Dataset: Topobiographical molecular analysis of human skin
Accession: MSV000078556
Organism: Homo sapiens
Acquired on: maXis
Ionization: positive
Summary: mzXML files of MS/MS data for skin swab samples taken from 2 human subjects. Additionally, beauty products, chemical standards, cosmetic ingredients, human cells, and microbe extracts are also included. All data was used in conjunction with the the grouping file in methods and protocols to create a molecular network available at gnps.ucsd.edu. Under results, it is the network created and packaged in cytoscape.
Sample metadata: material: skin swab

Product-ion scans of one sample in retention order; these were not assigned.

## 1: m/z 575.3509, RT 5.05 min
VERY STRONG, 50-100% | 227.128; 369.226; 387.236; 415.233; 557.335
STRONG, 15-50% | 125.094; 171.102; 228.133; 245.141; 397.222; 539.322; 540.324; 555.351
MEDIUM, 4-15% | 97.104; 107.087; 246.143; 370.233; 538.349

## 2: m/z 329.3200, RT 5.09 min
VERY STRONG, 50-100% | 268.264
STRONG, 15-50% | 149.060; 269.265; 329.316
MEDIUM, 4-15% | 105.029; 121.028; 135.118; 155.104; 174.073; 248.007; 261.742; 268.020; 270.271; 286.281; 295.219; 300.218; 301.173; 327.196

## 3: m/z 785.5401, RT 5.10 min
VERY STRONG, 50-100% | 268.263; 371.327
STRONG, 15-50% | 269.266; 372.330
WEAK, 0-4% | 211.207; 373.334

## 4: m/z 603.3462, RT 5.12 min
VERY STRONG, 50-100% | 227.128; 397.222; 415.233; 585.326
STRONG, 15-50% | 398.226; 416.236; 567.314; 568.324; 586.330
MEDIUM, 4-15% | 107.087; 125.095; 228.131; 245.137; 379.215; 417.238; 435.185; 549.307; 569.321

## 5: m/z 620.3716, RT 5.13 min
VERY STRONG, 50-100% | 227.128; 415.232; 585.329
STRONG, 15-50% | 125.097; 228.133; 397.224; 416.236; 567.310; 603.336
MEDIUM, 4-15% | 88.047; 97.102; 107.083; 109.106; 171.098; 429.248; 568.322; 617.364; 620.377

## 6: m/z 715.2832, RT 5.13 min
VERY STRONG, 50-100% | 177.054
STRONG, 15-50% | 117.034; 137.059; 145.028; 146.033; 178.059; 203.106; 327.160
MEDIUM, 4-15% | 118.038; 145.070; 149.059; 159.039; 188.084; 214.031; 247.055; 437.193; 521.219; 522.218

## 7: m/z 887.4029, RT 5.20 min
VERY STRONG, 50-100% | 155.069; 156.069; 199.154; 253.035; 265.020; 271.176; 307.154; 418.176; 461.254; 476.875; 483.235; 498.750; 545.247; 557.173; 602.262; 616.282; 866.398; 881.235

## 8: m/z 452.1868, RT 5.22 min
VERY STRONG, 50-100% | 155.070; 251.082; 273.064; 274.065; 291.075; 361.112
STRONG, 15-50% | 95.088; 111.042; 163.029; 185.042; 185.075; 217.111; 241.169; 252.084; 301.228; 316.662; 431.147; 444.199

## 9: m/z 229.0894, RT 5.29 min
VERY STRONG, 50-100% | 105.034; 151.039
STRONG, 15-50% | 95.050; 95.086; 118.948; 121.102; 137.104; 142.959; 147.930; 152.047; 170.992; 186.959; 187.957; 197.008; 207.099; 226.984

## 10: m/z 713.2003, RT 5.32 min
VERY STRONG, 50-100% | 399.075
STRONG, 15-50% | 149.060; 179.000; 215.023; 249.042; 267.054; 400.081; 417.082; 418.091
MEDIUM, 4-15% | 105.031; 115.060; 182.993; 321.196; 337.102; 353.063; 401.085; 402.086; 419.089

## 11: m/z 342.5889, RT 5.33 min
VERY STRONG, 50-100% | 105.034; 149.060
STRONG, 15-50% | 150.064; 163.075; 164.080; 212.993; 220.988; 283.028; 340.111
MEDIUM, 4-15% | 166.986; 168.993; 191.102; 194.972; 239.000; 267.013; 285.026; 325.195; 340.276

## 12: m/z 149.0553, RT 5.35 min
VERY STRONG, 50-100% | 105.034
MEDIUM, 4-15% | 106.036; 121.062; 125.059

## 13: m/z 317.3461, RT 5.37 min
VERY STRONG, 50-100% | 149.061
STRONG, 15-50% | 105.033; 150.064
MEDIUM, 4-15% | 106.035; 133.082; 141.166; 151.068
WEAK, 0-4% | 97.969; 113.975; 135.123; 149.095; 152.057; 167.109; 177.092; 196.158; 213.104; 257.099; 281.216

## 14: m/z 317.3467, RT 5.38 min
VERY STRONG, 50-100% | 149.060
STRONG, 15-50% | 105.034; 150.063
MEDIUM, 4-15% | 137.127; 141.163; 151.067; 155.112; 161.131; 179.138; 183.135; 185.121; 205.167; 245.230; 263.235; 264.232; 275.136; 281.244; 301.213

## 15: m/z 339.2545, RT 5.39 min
VERY STRONG, 50-100% | 337.105
STRONG, 15-50% | 339.251
MEDIUM, 4-15% | 209.135; 223.095
WEAK, 0-4% | 106.075; 109.029; 159.965; 169.974; 172.989; 195.104; 210.097; 211.933; 230.096; 231.125; 289.117

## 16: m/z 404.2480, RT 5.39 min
VERY STRONG, 50-100% | 191.106; 237.149
STRONG, 15-50% | 135.079; 238.152
MEDIUM, 4-15% | 82.025; 91.055; 107.085; 131.084; 133.065; 135.121; 138.051; 161.096; 165.898; 192.109; 201.145; 209.052; 245.137; 371.239

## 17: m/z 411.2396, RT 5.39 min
VERY STRONG, 50-100% | 409.198
STRONG, 15-50% | 411.235
MEDIUM, 4-15% | 119.087; 261.138; 283.871; 299.199; 361.265; 373.242; 374.139; 389.208
WEAK, 0-4% | 223.015; 267.116; 282.125; 293.201; 306.813; 339.231; 357.229; 392.160

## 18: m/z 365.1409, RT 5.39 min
VERY STRONG, 50-100% | 365.136
STRONG, 15-50% | 323.165
MEDIUM, 4-15% | 135.042; 149.059; 181.091; 203.184; 237.160; 291.193; 324.165; 332.264; 351.164; 363.172

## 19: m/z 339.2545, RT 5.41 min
VERY STRONG, 50-100% | 337.104
STRONG, 15-50% | 339.252
MEDIUM, 4-15% | 123.082; 153.059; 159.973; 171.041; 171.973; 194.044; 199.064; 212.084; 219.102; 223.104; 229.104; 238.086; 245.191; 247.123; 253.117; 288.174

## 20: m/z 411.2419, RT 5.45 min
VERY STRONG, 50-100% | 125.097; 178.088; 183.100; 187.096; 187.999; 193.121; 223.136; 259.211; 261.119; 287.099; 293.174; 323.667; 344.165; 359.216; 361.271; 377.233; 388.205; 409.244

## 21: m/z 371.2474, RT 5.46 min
VERY STRONG, 50-100% | 371.242
STRONG, 15-50% | 125.095
MEDIUM, 4-15% | 107.083; 127.111; 157.089; 165.100; 171.102; 183.144; 193.170; 200.999; 312.157; 313.159; 335.232; 337.226; 339.186; 351.296; 355.241; 369.259

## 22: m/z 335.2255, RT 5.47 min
VERY STRONG, 50-100% | 105.031; 149.060; 150.065; 249.104; 255.063; 262.924; 262.960; 292.130
STRONG, 15-50% | 119.089; 141.097; 157.089; 191.172; 265.108; 277.185; 333.171; 333.203

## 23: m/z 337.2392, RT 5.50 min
VERY STRONG, 50-100% | 337.234
STRONG, 15-50% | 95.087; 123.112; 127.991; 137.032; 151.075; 155.107; 157.975; 167.994; 185.051; 219.169; 221.131; 260.111; 279.187; 319.261; 335.219

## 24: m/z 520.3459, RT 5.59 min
VERY STRONG, 50-100% | 520.340
STRONG, 15-50% | 104.109; 184.073
MEDIUM, 4-15% | 98.982; 125.000; 137.092; 179.002; 199.073; 216.037; 222.121; 313.159; 443.244; 455.126; 481.000; 489.501; 507.493; 508.002; 517.313

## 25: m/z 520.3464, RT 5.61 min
VERY STRONG, 50-100% | 520.339
STRONG, 15-50% | 125.000; 184.075
MEDIUM, 4-15% | 104.106; 111.084; 124.083; 193.087; 193.165; 199.123; 205.126; 231.043; 251.127; 317.080; 377.125; 386.151; 502.330; 507.498; 517.319

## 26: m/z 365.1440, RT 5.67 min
VERY STRONG, 50-100% | 137.095; 218.049; 229.071; 243.098; 251.091; 266.087; 274.078; 323.166; 325.199; 328.204; 359.258; 363.253

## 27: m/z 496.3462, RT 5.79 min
VERY STRONG, 50-100% | 104.108; 184.072
STRONG, 15-50% | 98.986; 112.995; 144.086; 155.082; 161.983; 166.061; 177.112; 185.086; 223.131; 265.202; 311.294; 335.250; 362.124; 421.362; 478.339; 479.327

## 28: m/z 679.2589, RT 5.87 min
VERY STRONG, 50-100% | 337.104; 365.140
STRONG, 15-50% | 338.111
MEDIUM, 4-15% | 223.060; 238.162; 308.162; 326.150; 337.173; 339.164; 366.023; 366.145; 367.138; 431.089; 475.223; 502.251; 504.302; 550.180; 677.258

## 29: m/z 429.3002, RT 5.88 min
VERY STRONG, 50-100% | 196.093; 197.100; 209.069; 324.318
STRONG, 15-50% | 113.062; 113.965; 155.109; 193.057; 225.167; 312.287; 322.309; 332.228; 341.791; 345.210; 350.155; 402.200; 405.188; 410.331

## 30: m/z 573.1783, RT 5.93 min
VERY STRONG, 50-100% | 573.172
MEDIUM, 4-15% | 149.059; 291.193
WEAK, 0-4% | 105.033; 140.967; 150.064; 195.065; 209.154; 210.152; 221.143; 277.217; 281.114; 325.121; 342.110; 390.304; 463.276; 476.324; 556.184

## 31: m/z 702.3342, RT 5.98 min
VERY STRONG, 50-100% | 365.137
STRONG, 15-50% | 105.034; 163.076; 343.153
MEDIUM, 4-15% | 164.080; 360.182
WEAK, 0-4% | 344.158

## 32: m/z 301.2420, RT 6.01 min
VERY STRONG, 50-100% | 191.180
STRONG, 15-50% | 107.086; 109.103; 121.101; 135.119; 209.189; 283.227
MEDIUM, 4-15% | 96.092; 97.064; 122.104; 125.134; 129.095; 139.113; 143.143; 192.181; 210.194; 276.258; 284.232

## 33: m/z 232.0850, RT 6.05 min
VERY STRONG, 50-100% | 209.066
STRONG, 15-50% | 105.033; 179.005; 197.013; 215.022; 218.070; 220.066
MEDIUM, 4-15% | 112.987; 117.002; 160.991; 163.076; 175.008; 199.011; 200.056; 201.162; 211.063; 219.066; 221.087

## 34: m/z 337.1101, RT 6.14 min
VERY STRONG, 50-100% | 337.106
MEDIUM, 4-15% | 131.007; 132.925; 139.109; 171.031; 179.037; 229.194; 269.144; 314.127; 335.123; 335.222; 335.268

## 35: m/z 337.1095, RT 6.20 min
VERY STRONG, 50-100% | 337.105
MEDIUM, 4-15% | 105.000; 115.958; 157.019; 177.166; 183.170; 187.142; 202.190; 211.130; 235.205; 275.109; 298.127; 301.215; 309.127; 311.143; 316.139; 316.177; 335.216

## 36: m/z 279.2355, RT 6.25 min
VERY STRONG, 50-100% | 149.024
STRONG, 15-50% | 150.028
MEDIUM, 4-15% | 107.086; 121.030; 135.079; 149.097; 153.091; 167.105; 219.207; 261.219; 279.232
WEAK, 0-4% | 111.039; 125.094; 131.086; 145.098; 159.113; 163.112; 181.125

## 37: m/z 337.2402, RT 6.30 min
VERY STRONG, 50-100% | 95.013; 141.003; 151.101; 201.109; 207.092; 224.207; 259.099; 297.050; 305.717; 314.145; 335.179
STRONG, 15-50% | 335.233

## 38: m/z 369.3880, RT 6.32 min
VERY STRONG, 50-100% | 369.385
STRONG, 15-50% | 324.325
MEDIUM, 4-15% | 121.067; 141.088; 159.122; 215.109; 247.162; 285.283; 312.136; 325.331; 326.326; 346.229; 349.159; 351.175; 358.267; 359.175; 367.137; 367.211

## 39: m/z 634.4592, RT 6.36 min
VERY STRONG, 50-100% | 617.424
STRONG, 15-50% | 221.138; 284.206; 287.190; 297.170; 298.171; 320.227; 320.975; 337.103; 337.235; 338.106; 365.126; 452.149; 463.272; 491.317; 564.797; 618.419; 622.835

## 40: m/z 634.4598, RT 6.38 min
VERY STRONG, 50-100% | 634.451
STRONG, 15-50% | 617.431
MEDIUM, 4-15% | 133.087; 163.027; 177.111; 178.115; 217.125; 222.143; 247.206; 291.235; 311.234; 335.254; 337.108; 355.232; 391.164; 440.201; 490.270; 618.430

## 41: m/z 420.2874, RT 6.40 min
VERY STRONG, 50-100% | 163.076; 239.153
STRONG, 15-50% | 97.967; 105.036; 164.081; 180.980; 205.198; 279.203; 358.079; 403.328; 404.167

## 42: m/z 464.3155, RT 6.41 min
VERY STRONG, 50-100% | 148.072; 157.106; 225.170; 259.163; 263.230; 379.863; 398.222; 411.285; 419.177; 431.209; 462.301
STRONG, 15-50% | 443.209

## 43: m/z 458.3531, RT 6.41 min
VERY STRONG, 50-100% | 209.116; 315.181; 441.322
STRONG, 15-50% | 165.095; 177.108; 189.097; 316.184; 442.326; 458.348
MEDIUM, 4-15% | 121.064; 127.148; 133.086; 153.091; 227.127; 235.122; 291.236; 306.127; 383.702

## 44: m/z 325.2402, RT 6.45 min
VERY STRONG, 50-100% | 325.236
STRONG, 15-50% | 283.162; 285.284
MEDIUM, 4-15% | 153.137; 155.015; 165.005; 171.028; 195.131; 214.040; 243.152; 261.225; 266.156; 278.281; 284.293; 285.208; 286.287; 301.154; 323.186

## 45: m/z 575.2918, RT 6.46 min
VERY STRONG, 50-100% | 163.074; 271.166; 280.111; 491.342; 494.305
STRONG, 15-50% | 105.036; 142.937; 149.060; 177.108; 228.202; 265.103; 265.143; 301.170; 455.328; 456.336; 495.311; 539.372; 573.388

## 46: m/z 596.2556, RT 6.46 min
VERY STRONG, 50-100% | 105.034; 149.059; 163.075; 193.084
STRONG, 15-50% | 150.063; 194.089; 221.114; 222.128; 341.101; 342.107; 473.344
MEDIUM, 4-15% | 164.076; 166.090; 249.144; 399.138; 405.664; 517.355; 579.218

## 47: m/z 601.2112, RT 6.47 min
VERY STRONG, 50-100% | 601.206
MEDIUM, 4-15% | 149.061; 164.079; 358.256; 365.143; 473.350; 518.374
WEAK, 0-4% | 105.035; 106.036; 117.076; 195.115; 283.267; 365.282; 458.189; 472.319; 486.659; 520.322; 567.396

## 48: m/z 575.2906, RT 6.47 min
VERY STRONG, 50-100% | 575.285
MEDIUM, 4-15% | 105.031; 113.062; 140.001; 142.945; 149.059; 165.080; 166.042; 200.013; 221.085; 239.081; 257.243; 279.190; 280.112; 455.336; 491.349; 494.299; 496.415

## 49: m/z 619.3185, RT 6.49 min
VERY STRONG, 50-100% | 619.311
STRONG, 15-50% | 499.363
MEDIUM, 4-15% | 121.100; 127.140; 133.086; 145.055; 161.129; 163.061; 211.176; 265.137; 321.268; 427.307; 438.764; 446.267; 515.364; 593.997; 611.318; 617.372

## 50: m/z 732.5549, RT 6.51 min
VERY STRONG, 50-100% | 177.110; 715.516; 729.542
STRONG, 15-50% | 137.099; 138.086; 189.165; 202.997; 243.091; 243.156; 257.243; 258.249; 316.291; 441.262; 517.383; 518.904; 529.319; 641.470; 727.416

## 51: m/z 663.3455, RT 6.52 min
VERY STRONG, 50-100% | 543.382; 583.448; 660.516
STRONG, 15-50% | 142.940; 200.022; 277.969; 287.140; 358.188; 380.255; 411.265; 471.356; 521.311; 545.378; 642.492; 643.479; 645.438; 659.424; 659.524

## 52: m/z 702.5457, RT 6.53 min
VERY STRONG, 50-100% | 702.538
STRONG, 15-50% | 605.425; 685.503
MEDIUM, 4-15% | 121.065; 162.908; 223.098; 242.217; 248.941; 259.052; 265.183; 271.265; 344.158; 393.223; 489.989; 503.294; 566.381; 643.894; 686.513

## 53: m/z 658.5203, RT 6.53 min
VERY STRONG, 50-100% | 561.398; 641.484
STRONG, 15-50% | 151.136; 177.111; 189.086; 194.164; 200.112; 201.148; 317.179; 354.222; 505.343; 526.289; 562.387; 563.406; 614.862; 642.499; 642.603; 650.413

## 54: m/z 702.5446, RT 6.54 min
VERY STRONG, 50-100% | 702.538
STRONG, 15-50% | 605.425; 685.511
MEDIUM, 4-15% | 95.081; 147.101; 177.114; 211.147; 265.153; 295.261; 365.135; 371.245; 587.415; 606.426; 612.626; 638.341; 665.364; 686.511; 700.451

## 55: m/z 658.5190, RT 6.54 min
VERY STRONG, 50-100% | 177.109; 561.399; 641.477; 642.479
STRONG, 15-50% | 127.149; 129.071; 131.095; 221.140; 272.268; 274.151; 295.124; 333.218; 337.102; 471.334; 519.198; 630.749; 643.503; 652.402

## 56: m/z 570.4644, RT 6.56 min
VERY STRONG, 50-100% | 553.431; 570.456
STRONG, 15-50% | 371.231; 554.436
MEDIUM, 4-15% | 133.087; 177.114; 183.079; 221.140; 259.003; 265.161; 271.265; 309.187; 315.287; 321.203; 327.206; 353.217; 538.830; 555.422

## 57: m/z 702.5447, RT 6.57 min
VERY STRONG, 50-100% | 702.538
STRONG, 15-50% | 133.087; 271.260; 605.425; 606.427; 685.517
MEDIUM, 4-15% | 161.111; 177.107; 179.071; 183.208; 201.086; 211.968; 221.137; 228.136; 264.235; 397.247; 480.111; 686.518

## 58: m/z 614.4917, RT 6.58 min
VERY STRONG, 50-100% | 614.483
STRONG, 15-50% | 597.455; 598.463
MEDIUM, 4-15% | 127.156; 175.092; 177.107; 191.032; 221.141; 271.267; 284.786; 311.209; 315.302; 339.252; 363.176; 398.691; 415.255; 509.410; 515.314

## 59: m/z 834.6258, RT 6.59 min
VERY STRONG, 50-100% | 737.503; 817.585
STRONG, 15-50% | 227.050; 251.091; 286.207; 288.293; 337.215; 360.129; 365.217; 443.177; 555.392; 573.365; 627.787; 738.504; 749.289; 797.046; 819.497; 832.516

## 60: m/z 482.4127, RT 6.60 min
VERY STRONG, 50-100% | 465.379
STRONG, 15-50% | 133.084; 283.176; 466.379
MEDIUM, 4-15% | 95.083; 111.080; 131.070; 177.113; 183.212; 195.119; 221.137; 265.159; 271.265; 284.172; 315.297; 339.204; 377.330; 467.387
